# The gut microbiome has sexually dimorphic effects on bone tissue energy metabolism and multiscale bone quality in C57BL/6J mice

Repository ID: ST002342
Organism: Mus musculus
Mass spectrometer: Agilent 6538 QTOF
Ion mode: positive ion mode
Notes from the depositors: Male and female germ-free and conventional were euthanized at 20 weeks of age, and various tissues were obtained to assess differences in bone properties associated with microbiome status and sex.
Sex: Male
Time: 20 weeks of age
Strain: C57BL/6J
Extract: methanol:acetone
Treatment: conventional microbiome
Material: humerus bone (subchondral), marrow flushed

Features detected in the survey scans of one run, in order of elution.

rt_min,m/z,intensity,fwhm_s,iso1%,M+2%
8.79,217.103,3.4e3,10,-,-
8.79,231.905,3.2e3,30,-,-
8.79,557.299,3.2e3,8,-,-
8.79,130.048,2.3e3,22,-,-
8.81,136.057,6.9e3,27,-,-
8.81,134.891,3.1e3,29,-,-
8.81,205.905,2.1e3,38,-,-
8.83,116.947,2.1e3,25,-,-
8.86,120.964,6.0e3,60,-,-
8.86,231.900,2.8e3,11,-,-
8.88,120.903,2.5e3,18,-,-
8.88,152.055,2.4e3,10,-,-
8.90,242.126,1.5e3,20,-,-
8.95,175.915,2.8e3,123,-,-
8.97,571.976,2.1e3,5,-,-
8.99,113.935,3.4e3,30,-,-
8.99,128.956,2.4e3,19,-,-
8.99,164.925,1.6e3,15,-,-
9.02,139.104,2.7e3,40,-,-
9.02,110.956,1.9e3,7,-,-
9.02,185.095,1.3e3,12,-,-
9.04,139.100,2.7e3,12,-,-
9.04,127.028,2.3e3,29,-,-
9.04,129.098,1.7e3,18,-,-
9.04,130.998,1.5e3,19,-,-
9.06,126.019,1.6e3,12,-,-
9.06,124.183,1.3e3,8,-,-
9.08,111.940,4.1e3,34,-,-
9.08,186.105,2.6e3,46,-,-
9.08,248.893,2.0e3,8,-,-
9.08,172.856,1.6e3,19,-,-
9.11,230.092,2.3e3,84,-,-
9.11,128.948,2.2e3,15,-,-
9.11,111.965,1.4e3,18,-,-
9.11,124.191,1.2e3,18,-,-
9.13,112.954,7.9e3,170,-,-
9.15,148.093,2.0e3,76,-,-
9.15,149.935,1.6e3,16,-,-
9.15,124.284,1.0e3,7,-,-
9.18,159.965,1.5e3,15,-,-
9.20,113.939,3.0e3,42,-,-
9.24,124.998,1.1e4,10,-,-
9.24,281.092,9.3e3,8,-,-
9.24,135.919,9.3e3,8,-,-
9.24,296.062,9.1e3,7,-,-
9.24,166.061,8.1e3,10,-,-
9.24,605.173,7.0e3,5,-,-
9.24,112.987,6.8e3,8,-,-
9.24,342.058,6.4e3,8,-,-
9.24,359.045,5.4e3,8,-,-
9.24,128.960,4.5e3,11,-,-
9.24,622.162,4.4e3,7,-,-
9.24,323.127,2.8e3,15,-,-
9.24,102.937,2.7e3,7,-,-
9.24,136.069,2.4e3,31,-,-
9.24,348.072,2.2e3,8,-,-
9.24,198.121,1.5e3,15,-,-
9.27,193.928,1.8e3,14,-,-
9.29,127.032,1.6e3,14,-,-
9.31,305.154,1.6e3,8,-,-
9.33,124.152,4.3e3,63,-,-
9.33,112.046,1.5e3,31,-,-
9.36,231.900,2.0e3,12,-,-
9.38,161.101,1.5e3,11,-,-
9.38,124.175,1.3e3,41,-,-
9.40,143.995,3.9e3,84,-,-
9.40,120.907,1.8e3,7,-,-
9.40,248.893,1.4e3,10,-,-
9.43,120.964,5.0e3,30,-,-
9.43,134.887,3.5e3,31,-,-
9.43,160.982,2.9e3,324,-,-
9.43,153.064,2.1e3,19,-,-
9.43,130.998,1.6e3,23,-,-
9.43,158.946,1.5e3,8,-,-
9.43,158.959,1.3e3,11,-,-
9.43,159.965,1.2e3,8,-,-
9.45,226.152,2.3e3,41,-,-
9.45,137.045,2.3e3,20,-,-
9.45,166.056,2.0e3,15,-,-
9.45,102.937,1.9e3,14,-,-
9.45,112.109,1.7e3,14,-,-
9.45,116.970,1.5e3,10,-,-
9.47,305.148,1.7e3,19,-,-
9.49,102.127,5.2e3,86,-,-
9.49,246.857,1.6e3,19,-,-
9.49,172.856,1.5e3,8,-,-
9.49,185.072,1.2e3,7,-,-
9.49,124.287,9.4e2,8,-,-
9.54,124.160,1.7e3,30,-,-
9.54,200.852,1.3e3,15,-,-
9.56,231.900,2.0e3,10,-,-
9.56,106.062,1.3e3,16,-,-
9.58,193.923,2.2e3,30,-,-
9.61,191.072,1.5e3,23,-,-
9.63,139.100,2.1e3,8,-,-
9.63,193.928,1.7e3,11,-,-
9.65,111.940,4.4e3,49,-,-
9.65,134.891,3.6e3,45,-,-
9.65,128.948,2.3e3,71,-,-
9.65,186.105,2.0e3,41,-,-
9.65,158.959,1.3e3,11,-,-
9.67,106.001,1.8e3,7,-,-
9.67,204.889,1.7e3,16,-,-
9.67,288.918,1.5e3,40,-,-
9.67,126.997,1.4e3,11,-,-
9.70,121.086,2.1e3,48,-,-
9.70,206.050,1.9e3,16,-,-
9.70,118.082,1.2e3,11,-,-
9.72,305.154,1.9e3,71,-,-
9.72,285.089,1.4e3,8,-,-
9.72,125.068,1.4e3,10,-,-
9.74,217.103,3.8e3,16,-,-
9.74,140.915,1.8e3,53,-,-
9.74,124.268,1.1e3,11,-,-
9.77,198.125,1.8e3,15,-,-
9.77,349.176,1.5e3,15,-,-
9.77,220.927,1.3e3,11,-,-
9.77,124.253,9.8e2,11,-,-
9.79,124.163,1.7e3,8,-,-
9.79,148.093,1.5e3,23,-,-
9.79,130.155,1.5e3,15,-,-
9.79,129.098,1.3e3,11,-,-
9.79,124.206,9.5e2,12,-,-
9.81,217.097,4.5e3,26,-,-
9.81,139.104,2.3e3,37,-,-
9.81,124.183,1.1e3,19,-,-
9.83,236.851,1.7e3,94,-,-
9.83,413.261,1.2e3,41,-,-
9.86,139.121,2.8e3,26,-,-
9.88,113.935,2.9e3,11,-,-
9.88,205.905,2.0e3,35,-,-
9.88,147.108,1.8e3,16,-,-
9.90,285.276,1.6e3,7,-,-
9.90,245.095,1.4e3,19,-,-
9.90,127.032,1.4e3,12,-,-
9.92,120.968,4.7e3,18,-,-
9.92,148.110,2.6e3,71,-,-
9.92,110.970,1.6e3,12,-,-
9.92,213.881,1.5e3,10,-,-
9.95,110.974,2.1e3,76,-,-
9.95,193.923,2.1e3,14,-,-
9.95,112.109,1.9e3,22,-,-
9.95,285.089,1.3e3,22,-,-
9.97,116.947,1.4e3,12,-,-
9.97,229.085,1.2e3,8,-,-
9.99,110.956,1.6e3,14,-,-
9.99,122.068,1.5e3,15,-,-
10.02,166.133,1.6e3,11,-,-
10.02,1221.973,1.2e3,45,-,-
10.04,220.932,1.5e3,11,-,-
10.06,137.106,4.1e3,14,-,-
10.06,126.097,1.9e3,11,-,-
10.06,136.069,1.7e3,15,-,-
10.06,130.048,1.4e3,5,-,-
10.06,124.986,1.3e3,14,-,-
10.06,256.902,1.2e3,12,-,-
10.08,126.961,4.0e3,71,-,-
10.08,174.874,2.8e3,16,-,-
10.08,102.937,2.0e3,25,-,-
10.08,139.117,1.7e3,16,-,-
10.08,241.877,1.7e3,98,-,-
10.11,113.935,2.4e3,31,-,-
10.11,126.101,1.6e3,15,-,-
10.13,201.883,2.0e3,97,-,-
10.13,153.060,1.3e3,14,-,-
10.13,220.860,1.2e3,11,-,-
10.13,124.315,1.0e3,10,-,-
10.13,124.237,8.8e2,15,-,-
10.15,217.103,3.6e3,27,-,-
10.15,124.229,1.1e3,14,-,-
10.17,226.948,2.0e3,76,-,-
10.17,144.923,1.5e3,20,-,-
10.17,116.970,1.2e3,16,-,-
10.20,231.905,2.6e3,56,-,-
10.20,285.276,1.6e3,12,-,-
10.20,194.932,1.2e3,10,-,-
10.20,1521.956,1.0e3,22,-,-
10.20,1259.926,9.2e2,15,-,-
10.22,437.190,1.0e3,11,-,-
10.24,137.041,2.9e3,20,-,-
10.24,112.046,2.0e3,41,-,-
10.24,170.074,1.6e3,25,-,-
10.27,147.108,1.5e3,19,-,-
10.27,198.121,1.3e3,25,-,-
10.27,116.947,1.1e3,7,-,-
10.29,120.964,4.4e3,20,-,-
10.29,124.163,1.6e3,25,-,-
10.29,106.062,1.2e3,7,-,-
10.29,124.210,1.0e3,11,-,-
10.29,124.276,9.2e2,11,-,-
10.31,148.093,1.5e3,18,-,-
10.31,131.959,1.3e3,14,-,-
10.31,141.933,1.2e3,31,-,-
10.31,172.089,1.2e3,10,-,-
10.33,124.959,6.2e3,12,-,-
10.33,205.905,2.1e3,25,-,-
10.36,102.940,1.6e3,22,-,-
10.36,295.188,1.4e3,18,-,-
10.36,285.089,1.1e3,10,-,-
10.38,137.102,4.6e3,31,-,-
